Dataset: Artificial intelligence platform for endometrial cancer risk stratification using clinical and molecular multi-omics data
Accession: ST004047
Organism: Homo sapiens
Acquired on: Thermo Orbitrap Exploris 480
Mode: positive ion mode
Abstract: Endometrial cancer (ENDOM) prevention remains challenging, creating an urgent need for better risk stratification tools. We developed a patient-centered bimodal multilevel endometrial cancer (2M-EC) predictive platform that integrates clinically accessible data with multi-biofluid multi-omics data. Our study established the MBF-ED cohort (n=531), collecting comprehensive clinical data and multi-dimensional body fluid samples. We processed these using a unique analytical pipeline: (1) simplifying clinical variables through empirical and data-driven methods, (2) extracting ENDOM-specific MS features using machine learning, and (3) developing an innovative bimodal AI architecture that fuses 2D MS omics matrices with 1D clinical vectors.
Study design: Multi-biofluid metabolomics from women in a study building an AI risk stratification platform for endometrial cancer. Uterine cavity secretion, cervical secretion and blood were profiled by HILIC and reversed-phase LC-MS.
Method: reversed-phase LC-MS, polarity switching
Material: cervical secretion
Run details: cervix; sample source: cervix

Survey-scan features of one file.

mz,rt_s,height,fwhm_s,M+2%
462.798,296,2.7e5,3,-
660.815,296,2.5e5,6,-
655.080,296,2.2e6,3,-
496.069,296,1.0e6,3,-
495.818,296,7.0e5,5,-
474.056,296,3.8e5,3,-
857.670,296,3.3e5,7,-
973.602,296,3.3e5,3,-
609.050,296,3.2e5,4,-
843.876,296,3.2e5,5,-
595.043,296,2.7e5,3,-
787.054,296,2.7e5,5,-
594.374,296,2.5e5,3,-
627.379,296,2.4e5,6,-
606.406,297,2.5e6,3,-
669.755,297,2.2e6,4,-
517.832,297,1.2e6,4,-
506.825,297,1.1e6,3,-
577.365,297,3.4e5,5,-
718.413,297,3.2e5,4,-
459.281,297,3.1e5,5,-
372.199,297,3.0e5,9,-
577.113,297,2.8e5,4,-
664.083,297,2.8e5,5,-
684.430,298,2.3e6,3,-
691.822,298,1.7e6,4,-
518.082,298,1.3e6,3,-
507.076,298,1.1e6,3,-
1101.574,298,8.8e5,10,-
1030.328,298,4.1e5,5,-
702.813,298,4.0e5,3,-
693.434,298,3.2e5,7,-
624.060,298,3.2e5,3,-
587.871,298,3.1e5,3,-
634.731,298,3.1e5,6,-
249.110,298,3.0e5,7,-
576.862,298,2.6e5,3,-
699.106,298,1.9e6,4,-
286.201,298,1.8e6,4,-
528.838,298,1.4e6,3,-
529.089,298,1.3e6,4,-
174.185,298,8.7e5,4,-
524.581,298,4.6e5,3,-
524.832,298,4.4e5,5,-
1144.473,298,4.0e5,5,-
700.441,298,3.6e5,5,-
678.758,298,3.4e5,4,-
329.157,298,3.0e5,5,-
356.204,298,2.9e5,6,-
73.076,298,2.8e5,33,-
1030.124,298,2.6e5,5,-
679.423,298,2.4e5,7,-
650.432,299,2.1e6,4,-
551.102,299,1.5e6,3,-
713.780,299,1.4e6,4,-
728.456,299,1.4e6,4,-
540.095,299,1.3e6,3,-
550.851,299,1.3e6,4,-
539.844,299,1.0e6,4,-
138.089,299,7.0e5,34,-
847.751,299,4.7e5,7,-
559.221,299,4.5e5,3,-
730.444,299,4.4e5,4,-
535.839,299,3.7e5,5,-
569.368,299,3.5e5,3,-
715.433,299,3.5e5,3,-
227.128,299,3.2e5,10,-
378.334,299,3.2e5,3,-
631.895,299,3.1e5,4,-
417.221,299,2.8e5,9,-
562.109,300,2.2e6,3,-
743.467,300,1.4e6,4,-
562.359,300,1.2e6,3,-
743.801,300,8.3e5,4,-
573.616,300,7.0e5,3,-
744.135,300,5.5e5,4,-
562.610,300,5.3e5,5,-
378.192,300,4.3e5,3,-
546.594,300,4.2e5,3,-
248.126,300,2.8e5,3,-
682.762,300,2.7e5,3,-
572.864,300,2.2e6,3,-
573.115,300,2.1e6,4,-
694.458,300,1.4e6,4,-
757.807,300,1.0e6,5,-
579.614,300,6.1e5,5,-
936.843,300,4.3e5,5,-
936.569,300,4.0e5,5,-
774.474,300,3.6e5,5,-
621.392,300,3.4e5,5,-
758.810,300,3.2e5,4,-
329.193,301,2.8e6,6,-
595.128,301,2.7e6,4,-
595.379,301,2.2e6,4,-
584.121,301,2.0e6,3,-
583.871,301,2.0e6,3,-
594.877,301,1.8e6,5,-
595.629,301,8.9e5,3,-
917.897,301,8.1e5,5,-
772.482,301,7.5e5,6,-
